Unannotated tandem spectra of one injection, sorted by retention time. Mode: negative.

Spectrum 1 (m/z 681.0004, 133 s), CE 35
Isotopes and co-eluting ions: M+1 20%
Main peaks, >15%: 84.9899 170.9899
Other peaks, <15%: 259.9716 337.0579 96.9052 642.7859 304.3692 669.7596 174.0132 148.8986

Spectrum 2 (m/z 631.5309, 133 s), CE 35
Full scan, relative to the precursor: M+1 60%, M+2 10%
Main peaks, >15%: 299.2573
Other peaks, <15%: 297.2411 180.1173 443.0615 91.9664 296.2373

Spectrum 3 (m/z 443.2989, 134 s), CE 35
Main peaks, >15%: 102.9562 112.9849 238.9299 295.8417 110.9752 262.2683 394.6768 198.0093

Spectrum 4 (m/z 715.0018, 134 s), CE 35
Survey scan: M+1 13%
Main peaks, >15%: 134.9875 104.9994 102.9233 289.0369 487.2954 640.4398 352.6626 87.0087 85.0386

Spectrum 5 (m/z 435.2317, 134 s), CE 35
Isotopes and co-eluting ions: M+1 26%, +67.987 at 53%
Main peaks, >15%: 299.2576 152.9949 367.2455 112.9850 331.8350 139.1285 283.2581

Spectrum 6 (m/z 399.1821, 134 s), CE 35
Main peaks, >15%: 188.8896 63.9875 126.0495 118.9182 399.1822 343.9755 294.8843

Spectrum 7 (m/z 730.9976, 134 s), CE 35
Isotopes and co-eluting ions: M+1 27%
Main peaks, >15%: 134.9876 462.2874 684.4354 220.9879 552.3380
Other peaks, <15%: 594.3864 186.9299 301.3378 158.9758 115.9202 322.9057 348.9280 237.9590 267.9516 114.9052 525.4284 372.8000 344.8985 617.5908 362.9121

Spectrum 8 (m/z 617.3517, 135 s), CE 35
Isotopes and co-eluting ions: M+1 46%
Main peaks, >15%: 481.2977 571.3470 480.2960 463.2862
Other peaks, <15%: 84.9900 392.6500 155.8214 322.8942 355.0344 123.0901 410.0222 110.0562 233.9298 82.9201

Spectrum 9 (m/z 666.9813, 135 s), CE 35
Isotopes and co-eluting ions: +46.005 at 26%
Main peaks, >15%: 173.4064 134.9867 147.3084 147.3185 174.9551 147.2989 147.3275 147.3368
Other peaks, <15%: 147.2900 371.5282 172.0337

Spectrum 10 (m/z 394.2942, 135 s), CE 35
Main peaks, >15%: 321.1618 185.8824 334.7661 210.7950

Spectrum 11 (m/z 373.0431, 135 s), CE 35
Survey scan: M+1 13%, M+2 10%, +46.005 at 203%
Main peaks, >15%: 327.2324 357.0109 282.9933 263.0689 299.8919 261.8219 190.1212 64.9741

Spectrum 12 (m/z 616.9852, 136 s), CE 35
Main peaks, >15%: 480.2953 570.3447 481.2974 571.3474 375.2379
Other peaks, <15%: 84.9901 462.2845 554.3151 154.1838 173.9039 503.3986 144.0576 150.9011 234.0492 88.0042

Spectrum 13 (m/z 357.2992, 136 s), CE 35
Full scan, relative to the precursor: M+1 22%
Main peaks, >15%: 357.2992
Other peaks, <15%: 275.2542 99.0441 119.9697 165.1025 124.8694

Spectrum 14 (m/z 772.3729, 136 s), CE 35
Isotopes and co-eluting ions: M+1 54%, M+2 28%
Main peaks, >15%: 158.9745 726.4765 462.2842 594.3788 100.9329 115.9198 306.0151 303.0089 226.9848 164.9146 130.0905 117.8993 107.9182 102.9591 116.0624

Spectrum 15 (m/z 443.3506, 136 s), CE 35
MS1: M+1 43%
Main peaks, >15%: 443.3511
Other peaks, <15%: 102.9561 260.8808 174.8632 236.7351 428.8277 355.1755 384.9724 72.0733 263.8351 238.9308 287.1084 323.2029 124.1495 67.9387

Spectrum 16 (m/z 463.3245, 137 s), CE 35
Main peaks, >15%: 174.9552 417.3201 242.9424 439.4058 247.2285 395.2179 357.2620 109.1343 137.8797 145.1894

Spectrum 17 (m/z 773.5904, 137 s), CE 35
Main peaks, >15%: 327.2309 595.3829 709.4305 158.9745 727.4381 100.9329 463.2870 115.9200 283.2417 186.1074 252.9203 179.9132 179.1437
Other peaks, <15%: 94.0878

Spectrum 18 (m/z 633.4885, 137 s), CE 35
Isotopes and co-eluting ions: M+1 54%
Main peaks, >15%: 154.1839 437.2033 211.0086 330.4060 453.6796 469.1607 246.9076 96.1037

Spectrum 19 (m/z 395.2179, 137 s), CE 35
Main peaks, >15%: 174.9550 327.2312 395.2181 241.2672 146.9608 242.9422 260.7155 81.9708

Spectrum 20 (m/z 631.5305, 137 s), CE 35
Main peaks, >15%: 299.2570 277.9763 81.9964 355.2405 146.9573 118.9813 515.1345 314.3183

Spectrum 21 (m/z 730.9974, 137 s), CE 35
Main peaks, >15%: 134.9875 462.2878 684.4366 594.3848 552.3375
Other peaks, <15%: 220.9882 186.9301 194.8584 462.2552 625.4969 158.9754 112.9852 552.7441 511.8952

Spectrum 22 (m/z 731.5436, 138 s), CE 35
Main peaks, >15%: 134.9876 327.2337 685.4375 553.3392 595.3862 283.2428 463.2881
Other peaks, <15%: 100.9334 158.9755 107.0423 485.2271 609.5303 252.9773 463.9925 173.2149

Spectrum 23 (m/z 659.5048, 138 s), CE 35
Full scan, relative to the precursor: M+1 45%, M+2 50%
Main peaks, >15%: 481.2974 327.2313 613.3942 480.2953 283.2419 463.2873 375.2377
Other peaks, <15%: 376.2397 327.2517 644.7401 146.1791 190.1260 603.8014

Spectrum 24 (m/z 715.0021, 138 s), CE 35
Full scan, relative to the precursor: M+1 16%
Main peaks, >15%: 134.9875 221.9617 100.9335 148.8194 210.1087 340.8895 221.9754

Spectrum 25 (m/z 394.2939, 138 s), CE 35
Main peaks, >15%: 274.3396 384.3166 163.9390 174.8913 108.8846 203.1397 113.9341

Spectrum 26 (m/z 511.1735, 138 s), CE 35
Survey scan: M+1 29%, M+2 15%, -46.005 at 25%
Main peaks, >15%: 333.0714 465.1684 315.0608 283.2621
Other peaks, <15%: 102.9560 90.9188 446.0242

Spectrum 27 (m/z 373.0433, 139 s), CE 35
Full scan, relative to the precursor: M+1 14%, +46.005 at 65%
Main peaks, >15%: 327.2312 283.2418
Other peaks, <15%: 327.2912 229.1943 348.2314 351.0963 144.9279 325.7764 165.1596 293.8753 69.0883 115.9365

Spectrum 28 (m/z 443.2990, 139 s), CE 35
Main peaks, >15%: 102.9561 112.9849 283.1854 237.1993 238.0111 191.1605 363.3169 122.8682 250.9207 346.9895 360.2276 103.8741 374.1184 289.8011

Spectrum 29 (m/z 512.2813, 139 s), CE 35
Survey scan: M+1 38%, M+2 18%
Main peaks, >15%: 327.2311 283.2417 466.1689 333.0721 334.0732
Other peaks, <15%: 139.8523 237.8099 258.9641 75.0567 291.0986 74.0765 151.1133 97.9436

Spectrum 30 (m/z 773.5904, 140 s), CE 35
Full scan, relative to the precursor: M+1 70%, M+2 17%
Main peaks, >15%: 327.2307 283.2409 595.3822
Other peaks, <15%: 463.2908 158.9743 100.9328 727.4816 338.8716 727.4331 467.3221 676.1794 146.0282 138.9466 113.9326

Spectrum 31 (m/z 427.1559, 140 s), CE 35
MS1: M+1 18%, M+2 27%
Main peaks, >15%: 427.1562 99.9252 100.9329 116.9279 368.1332 96.9820 131.1445 66.0722

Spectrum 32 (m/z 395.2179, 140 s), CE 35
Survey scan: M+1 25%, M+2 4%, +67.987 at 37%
Main peaks, >15%: 327.2311 395.2184 283.2416 174.9552
Other peaks, <15%: 146.9601 229.1943 146.8634 323.3669 118.8953 175.1986 219.1292 140.8941

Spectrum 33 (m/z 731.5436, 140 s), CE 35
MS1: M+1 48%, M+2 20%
Main peaks, >15%: 327.2334 685.4391 463.2897 283.2436 134.9875 553.3392 595.3864
Other peaks, <15%: 462.2860 158.9757 143.8447 83.0597 88.0573 264.1526

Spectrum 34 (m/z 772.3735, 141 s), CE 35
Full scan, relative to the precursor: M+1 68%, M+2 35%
Main peaks, >15%: 594.3801 100.9328 462.2842 158.9744 726.4783 115.9199 600.7495 520.0078 402.9995 234.1939 213.8105 159.8403 211.9396 162.0675 170.8452 203.8436 131.1575 100.0817 104.0430 131.0685 120.8385
Other peaks, <15%: 125.0012

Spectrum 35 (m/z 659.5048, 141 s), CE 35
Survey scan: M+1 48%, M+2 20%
Main peaks, >15%: 327.2310 481.2974 613.3935 283.2415 480.2950
Other peaks, <15%: 463.2864 376.2393 375.2372 462.2822 229.1940 595.3818 158.9741 584.2795 121.1016 335.6859

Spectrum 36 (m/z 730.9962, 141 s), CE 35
Main peaks, >15%: 462.2876 552.3388 684.4362 594.3834 134.9874 322.9038 421.2069 591.3840
Other peaks, <15%: 128.9029 186.8033

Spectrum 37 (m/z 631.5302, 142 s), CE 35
Main peaks, >15%: 299.2575 96.9377 100.9118 360.2061 345.2803 289.2329 198.1991 203.7637 260.0367

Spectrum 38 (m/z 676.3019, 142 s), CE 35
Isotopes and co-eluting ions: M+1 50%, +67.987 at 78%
Main peaks, >15%: 112.9849 180.9723 612.2964 630.3140 115.9766 257.0709 104.0717

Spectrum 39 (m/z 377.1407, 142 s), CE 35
Main peaks, >15%: 377.1405 116.9279 99.9251 331.2657 100.9330 233.0479 115.9199 191.8980 246.9081
Other peaks, <15%: 121.9280

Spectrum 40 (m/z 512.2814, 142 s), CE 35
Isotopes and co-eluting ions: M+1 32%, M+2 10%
Main peaks, >15%: 327.2311 466.1682 334.0739
Other peaks, <15%: 261.8578 283.2419 166.1614

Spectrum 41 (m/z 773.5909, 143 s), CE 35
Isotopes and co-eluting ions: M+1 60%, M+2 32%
Main peaks, >15%: 327.2310 283.2414 595.3820 158.9743 100.9329 727.4814
Other peaks, <15%: 463.2894 740.0640 357.3050 664.3400 679.1761 594.3795 261.1880 515.3392 266.2664 115.9202

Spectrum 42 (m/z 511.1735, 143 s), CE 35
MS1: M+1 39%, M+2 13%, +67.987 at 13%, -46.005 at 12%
Main peaks, >15%: 333.0715 465.1682 315.0605 238.9301
Other peaks, <15%: 228.0145 102.9562 225.9991 112.9851 283.2630 451.3299 137.8811 314.7308 200.7608 184.0424 398.4465 375.0475 132.9492 506.9329 114.0434

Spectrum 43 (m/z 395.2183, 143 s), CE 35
Main peaks, >15%: 174.9553 130.0865 327.2314 146.9602 220.0965 352.8441 226.2032 171.0457 289.2328 123.8450

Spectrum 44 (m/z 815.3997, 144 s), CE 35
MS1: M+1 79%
Main peaks, >15%: 158.9743 100.9329 115.9200 341.2156 114.0115 136.0082 96.8635

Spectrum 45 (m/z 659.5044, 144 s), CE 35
Main peaks, >15%: 481.2975 613.3934 480.2951 327.2314 463.2857
Other peaks, <15%: 375.2368 376.2377 283.2415 223.0273 297.0464 165.1542

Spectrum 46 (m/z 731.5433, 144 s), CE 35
Main peaks, >15%: 685.4380 463.2905 553.3394 462.2863 327.2324 595.3855 100.9336 158.9754 623.4293 511.9732 200.1208 142.1322 659.3195 90.1214 147.1809

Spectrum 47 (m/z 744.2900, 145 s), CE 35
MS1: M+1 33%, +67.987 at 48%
Main peaks, >15%: 112.9848 527.9780 404.4738 126.8406 156.0429
Other peaks, <15%: 144.1113 132.0392

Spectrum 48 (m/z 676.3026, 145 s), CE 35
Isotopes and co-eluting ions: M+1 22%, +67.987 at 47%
Main peaks, >15%: 112.9849 630.3091
Other peaks, <15%: 180.9720 649.8502 205.0892 401.2915 272.3230 146.1693 314.9294

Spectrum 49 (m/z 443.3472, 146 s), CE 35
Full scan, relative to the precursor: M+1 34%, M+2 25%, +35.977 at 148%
Main peaks, >15%: 102.9562 443.3501 260.8810 110.9750 238.9306 377.4102 317.8882 102.0555 288.7769 104.0314

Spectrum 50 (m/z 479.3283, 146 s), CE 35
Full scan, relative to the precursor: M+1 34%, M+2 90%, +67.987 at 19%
Main peaks, >15%: 479.3274
Other peaks, <15%: 282.2503 78.9583 238.9122 285.1234 302.7692 369.9908 278.0857

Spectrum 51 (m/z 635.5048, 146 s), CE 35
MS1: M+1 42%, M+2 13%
Main peaks, >15%: 303.2312
Other peaks, <15%: 259.2415

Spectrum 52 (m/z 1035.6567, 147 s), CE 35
Main peaks, >15%: 615.3144 270.2548 934.0955 888.2037 976.2834 584.3150 377.0710 369.0833 393.9826 480.3066 255.1926 154.1483 262.1979 142.8454

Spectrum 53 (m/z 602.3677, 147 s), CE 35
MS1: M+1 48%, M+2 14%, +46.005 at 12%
Main peaks, >15%: 303.2312
Other peaks, <15%: 259.2418 527.8438 189.0009 155.8013

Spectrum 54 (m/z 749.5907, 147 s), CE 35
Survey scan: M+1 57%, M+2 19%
Main peaks, >15%: 303.2308
Other peaks, <15%: 259.2411

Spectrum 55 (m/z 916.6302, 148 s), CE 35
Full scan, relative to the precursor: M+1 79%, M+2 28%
Main peaks, >15%: 480.2944 612.3903 375.2381
Other peaks, <15%: 462.2838 247.0709 277.2606 363.9051 289.7057 272.1682 204.2303 94.0795

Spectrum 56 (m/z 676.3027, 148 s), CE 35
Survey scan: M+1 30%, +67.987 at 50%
Main peaks, >15%: 112.9848 630.3127 662.5084 273.7261 428.4891 95.9915 570.2507 275.3342 113.9348

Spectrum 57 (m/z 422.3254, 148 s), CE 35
Main peaks, >15%: 244.0087 376.1053 354.1425 225.9981 118.8991 358.2826
Other peaks, <15%: 117.9366 155.1859 77.0340 99.0824 133.9214

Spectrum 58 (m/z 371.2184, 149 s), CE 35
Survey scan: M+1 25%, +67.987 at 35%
Main peaks, >15%: 303.2312 371.2184
Other peaks, <15%: 259.2418 303.2021 325.2736

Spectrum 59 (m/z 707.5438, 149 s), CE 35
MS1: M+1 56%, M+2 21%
Main peaks, >15%: 303.2332
Other peaks, <15%: 259.2431 661.4651

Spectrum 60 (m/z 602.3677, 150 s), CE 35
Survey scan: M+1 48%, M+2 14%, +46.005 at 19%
Main peaks, >15%: 303.2313
Other peaks, <15%: 259.2419 224.2857 372.2068 125.9683 331.3656 284.1100 76.0571

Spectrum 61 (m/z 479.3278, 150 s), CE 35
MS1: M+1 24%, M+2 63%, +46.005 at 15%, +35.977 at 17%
Main peaks, >15%: 479.3275 282.2504
Other peaks, <15%: 78.9584 281.2465 87.0080 283.2624 205.1581 365.3425 285.1234 196.0359 435.3455 431.3144 183.9568

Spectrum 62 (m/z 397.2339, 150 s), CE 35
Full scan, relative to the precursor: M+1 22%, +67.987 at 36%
Main peaks, >15%: 351.0822 329.2467 260.8717 333.0715 397.2329 184.0425 315.0610
Other peaks, <15%: 328.8592 379.3180 146.9225 225.9990 63.0915 166.0315

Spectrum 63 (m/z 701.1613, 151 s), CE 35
Main peaks, >15%: 655.4239 223.0286 347.2232 299.0252 437.2535 277.1804 329.2490 91.0219 447.9142 357.0140 356.8873 407.9657 93.1140 309.9765 140.1264 186.8998 138.1502

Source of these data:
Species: Homo sapiens
Acquired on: Obitrap ID-X Tribrid
Sample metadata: time: 2-10 days (fresh, pre-placement); decomposition stage: Fresh; method: HILIC, negative ESI, metabolomics; material: tibial bone; clinical group: deceased body donor
Title: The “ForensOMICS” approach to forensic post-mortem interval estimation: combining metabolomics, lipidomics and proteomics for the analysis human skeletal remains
